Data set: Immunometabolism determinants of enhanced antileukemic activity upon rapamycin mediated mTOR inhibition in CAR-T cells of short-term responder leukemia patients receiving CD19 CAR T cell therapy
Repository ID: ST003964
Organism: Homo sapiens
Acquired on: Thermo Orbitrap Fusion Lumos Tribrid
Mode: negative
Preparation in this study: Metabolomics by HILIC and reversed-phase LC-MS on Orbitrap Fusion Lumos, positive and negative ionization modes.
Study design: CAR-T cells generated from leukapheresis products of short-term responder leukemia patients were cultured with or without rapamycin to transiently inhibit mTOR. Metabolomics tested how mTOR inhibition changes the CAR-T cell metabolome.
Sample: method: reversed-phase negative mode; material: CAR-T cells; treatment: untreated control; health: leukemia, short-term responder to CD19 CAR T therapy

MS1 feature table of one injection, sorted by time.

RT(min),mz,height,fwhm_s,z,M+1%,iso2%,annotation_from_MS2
1.09,684.833,5.7e6,2,-,-,-,
1.09,752.820,5.4e6,2,-,-,-,
1.09,820.808,5.0e6,2,-,-,-,
1.09,548.858,4.8e6,2,-,-,-,
1.09,888.795,4.6e6,2,-,-,-,
1.09,594.864,3.0e6,2,-,-,-,
1.09,719.859,2.3e6,2,-,-,-,
1.09,753.852,2.1e6,2,-,-,-,
1.09,787.846,1.9e6,2,-,-,-,
1.09,918.805,1.3e6,2,-,-,-,
1.09,855.833,1.3e6,2,-,-,-,
1.09,650.838,1.2e6,2,-,-,-,
1.10,510.881,1.3e7,3,-,-,-,
1.10,578.869,1.2e7,3,-,-,-,
1.10,254.926,1.2e7,3,-,-,-,
1.10,442.894,1.2e7,3,-,-,-,
1.10,322.914,1.1e7,3,-,-,-,
1.10,390.901,9.2e6,3,-,-,-,
1.10,164.957,9.0e6,4,-,-,-,
1.10,646.857,8.3e6,3,-,-,-,
1.10,714.844,6.1e6,3,-,-,-,
1.10,232.944,4.4e6,3,-,-,-,
1.10,512.879,4.1e6,3,-,-,-,
1.10,782.831,3.8e6,3,-,-,-,
1.10,444.891,3.7e6,3,-,-,-,
1.10,580.866,3.6e6,3,-,-,-,
1.10,648.854,2.4e6,3,-,-,-,
1.10,594.842,2.4e6,3,-,-,-,
1.10,850.818,2.1e6,2,-,-,-,
1.10,300.932,1.1e6,3,-,-,-,
1.10,406.875,1.1e6,3,-,-,-,
1.10,748.837,9.7e5,2,-,-,-,
1.10,186.939,9.6e5,3,-,-,-,
1.10,338.888,9.3e5,3,-,-,-,
1.11,306.919,1.7e7,2,-,-,-,
1.11,238.932,1.4e7,2,-,-,-,
1.11,374.906,1.2e7,3,-,-,-,
1.11,500.852,6.6e6,2,-,-,-,
1.11,568.840,5.6e6,2,-,-,-,
1.11,308.916,5.4e6,2,-,-,-,
1.11,432.865,5.2e6,2,-,-,-,
1.11,240.929,4.5e6,2,-,-,-,
1.11,312.885,4.3e6,2,-,-,-,
1.11,502.850,4.3e6,2,-,-,-,
1.11,380.872,4.3e6,2,-,-,-,
1.11,636.828,4.1e6,2,-,-,-,
1.11,448.860,3.8e6,2,-,-,-,
1.11,570.837,3.7e6,2,-,-,-,
1.11,376.903,3.7e6,3,-,-,-,
1.11,516.847,3.4e6,2,-,-,-,
1.11,434.862,3.3e6,4,-,-,-,
1.11,638.825,2.8e6,2,-,-,-,
1.11,170.944,2.4e6,2,-,-,-,
1.11,246.895,1.6e6,2,-,-,-,
1.11,382.869,1.4e6,2,-,-,-,
1.11,314.882,1.4e6,2,-,-,-,
1.11,390.880,1.3e6,2,-,-,-,
1.11,450.857,1.2e6,2,-,-,-,
1.12,102.957,1.3e7,2,-,-,-,
1.12,296.890,9.6e6,2,-,-,-,
1.12,305.079,7.4e6,2,-,-,-,
1.12,104.954,6.7e6,3,-,-,-,
1.12,298.887,6.1e6,2,-,-,-,
1.12,364.877,6.0e6,2,-,-,-,
1.12,244.898,4.5e6,2,-,-,-,
1.12,222.916,1.6e6,3,-,-,-,
1.12,363.038,9.9e5,2,-,-,-,
1.12,420.996,9.6e5,3,-,-,-,
1.12,312.864,8.2e5,3,-,-,-,
1.13,278.829,5.4e6,2,-,-,-,
1.13,276.832,4.6e6,2,-,-,-,
1.13,218.874,3.1e6,2,-,-,-,
1.13,220.871,2.7e6,2,-,-,-,
1.13,280.827,2.6e6,2,-,-,-,
1.13,464.733,1.1e6,2,-,-,-,
1.13,222.868,8.8e5,2,-,-,-,
1.15,268.801,1.7e7,2,-,-,-,
1.15,270.798,1.1e7,2,-,-,-,
1.15,266.804,1.1e7,2,-,-,-,
1.15,410.742,4.6e6,2,-,-,-,
1.15,444.674,4.3e6,2,-,-,-,
1.15,468.700,4.1e6,2,-,-,-,
1.15,272.795,4.0e6,2,-,-,-,
1.15,502.632,4.0e6,2,-,-,-,
1.15,234.869,3.8e6,4,-,-,-,
1.15,442.677,3.7e6,2,-,-,-,
1.15,384.718,3.2e6,2,-,-,-,
1.15,386.715,3.2e6,2,-,-,-,
1.15,528.656,3.2e6,2,-,-,-,
1.15,526.659,3.2e6,2,-,-,-,
1.15,470.697,3.1e6,2,-,-,-,
1.15,504.630,3.0e6,2,-,-,-,
1.15,350.786,3.0e6,3,-,-,-,
1.15,412.739,2.8e6,2,-,-,-,
1.15,586.615,2.7e6,2,-,-,-,
1.15,292.828,2.7e6,3,-,-,-,
1.15,408.745,2.7e6,2,-,-,-,
1.15,324.763,2.7e6,2,-,-,-,
1.15,236.866,2.6e6,4,-,-,-,
1.15,294.825,2.5e6,3,-,-,-,
1.15,446.671,2.5e6,2,-,-,-,
1.15,466.703,1.8e6,2,-,-,-,
1.15,530.653,1.7e6,2,-,-,-,
1.15,336.788,1.3e6,2,-,-,-,
1.15,286.772,1.3e6,2,-,-,-,
1.15,530.878,1.2e6,2,-,-,-,
1.15,392.753,1.2e6,2,-,-,-,
1.15,452.706,1.1e6,2,-,-,-,
1.15,486.669,1.1e6,2,-,-,-,
1.15,472.694,1.0e6,2,-,-,-,
1.15,508.670,9.5e5,2,-,-,-,
1.15,338.785,9.0e5,2,-,-,-,
1.15,334.793,9.0e5,2,-,-,-,
1.15,426.716,9.0e5,2,-,-,-,
1.15,532.698,7.9e5,2,-,-,-,
1.15,414.736,7.8e5,2,-,-,-,
1.15,295.050,1.6e7,4,1,8,35,
1.15,270.845,6.8e6,2,-,-,-,
1.15,330.801,6.3e6,2,-,-,-,
1.15,156.925,6.2e6,2,-,-,-,
1.15,272.842,6.0e6,3,-,-,-,
1.15,150.887,6.0e6,2,-,-,-,
1.15,210.842,5.9e6,3,-,-,-,
1.15,152.884,5.8e6,2,-,-,-,
1.15,326.760,5.2e6,2,-,-,-,
1.15,388.760,4.9e6,2,-,-,-,
1.15,214.884,4.9e6,4,-,-,-,
1.15,208.845,4.8e6,2,-,-,-,
1.15,328.804,4.7e6,2,-,-,-,
1.15,328.757,4.2e6,2,-,-,-,
1.15,352.783,4.1e6,3,-,-,-,
1.15,353.009,3.6e6,3,-,-,-,
1.15,390.757,3.3e6,2,-,-,-,
1.15,386.763,3.2e6,2,-,-,-,
1.15,332.798,3.0e6,2,-,-,-,
1.15,212.839,2.9e6,3,-,-,-,
1.15,412.965,2.9e6,2,-,-,-,
1.15,410.968,2.8e6,2,-,-,-,
1.15,470.923,2.6e6,3,-,-,-,
1.15,355.006,2.4e6,3,-,-,-,
1.15,472.968,2.2e6,3,-,-,-,
1.15,390.804,2.1e6,4,-,-,-,
1.15,274.840,2.1e6,3,-,-,-,
1.15,392.802,2.1e6,4,-,-,-,
1.15,468.926,2.0e6,2,-,-,-,
1.15,354.780,1.8e6,3,-,-,-,
1.15,330.754,1.8e6,2,-,-,-,
1.15,284.775,1.7e6,2,-,-,-,
1.15,528.881,1.7e6,4,-,-,-,
1.15,450.760,1.6e6,2,-,-,-,
1.15,474.965,1.5e6,3,-,-,-,
1.15,472.742,1.5e6,2,-,-,-,
1.15,532.923,1.5e6,2,-,-,-,
1.15,530.926,1.4e6,2,-,-,-,
1.15,472.920,1.4e6,2,-,-,-,
1.15,588.659,1.1e6,2,-,-,-,
1.15,530.700,1.1e6,2,-,-,-,
1.15,470.745,1.0e6,2,-,-,-,
1.15,526.884,1.0e6,2,-,-,-,
1.15,412.787,1.0e6,4,-,-,-,
1.15,414.784,9.9e5,3,-,-,-,
1.15,414.962,9.7e5,2,-,-,-,
1.15,282.778,9.7e5,2,-,-,-,
1.15,296.822,8.3e5,3,-,-,-,
1.15,590.882,8.3e5,2,-,-,-,
1.15,108.902,8.2e5,5,-,-,-,
1.15,452.757,8.0e5,2,-,-,-,
1.15,474.739,8.0e5,2,-,-,-,
1.15,216.881,7.8e5,3,-,-,-,
1.17,237.091,2.6e7,6,1,8,4,C8H18N2O4S [M-H]-
1.17,212.887,7.4e6,4,-,-,-,
1.17,415.009,3.2e6,4,-,-,-,
1.17,332.846,3.1e6,8,-,-,-,
1.17,334.843,2.1e6,8,-,-,-,
1.17,164.836,1.8e6,9,-,-,-,
1.17,417.006,1.1e6,4,-,-,-,
1.17,181.966,9.5e5,4,-,-,-,
1.17,154.928,2.3e7,9,-,-,-,
1.17,357.050,4.8e6,4,1,9,-,
1.17,274.887,4.5e6,9,-,-,-,
1.17,124.007,2.5e6,4,-,-,-,
1.17,335.069,1.8e6,4,1,9,-,
1.17,136.918,1.8e6,8,-,-,-,
1.17,276.884,1.5e6,8,-,-,-,
1.17,477.009,1.2e6,4,1,8,-,
1.17,145.062,1.1e6,4,-,-,-,
1.17,256.877,9.7e5,8,-,-,-,
1.17,225.987,8.1e5,4,-,-,-,
1.17,452.805,8.0e5,9,-,-,-,
1.18,215.033,1.8e7,4,1,6,34,
1.18,146.046,7.5e6,3,1,6,-,C5H9NO4 [M-H]-
1.18,217.048,1.6e6,3,1,6,37,
1.18,204.004,1.3e6,4,-,-,-,
1.18,286.060,1.2e6,5,1,11,-,
1.19,132.947,1.1e7,7,-,-,-,
1.19,257.811,3.9e6,5,-,-,-,
1.19,259.808,3.8e6,5,1,2,34,
1.19,221.835,1.8e6,7,-,-,-,
1.19,266.005,1.2e6,4,-,-,-,
1.19,223.832,1.1e6,8,-,-,-,
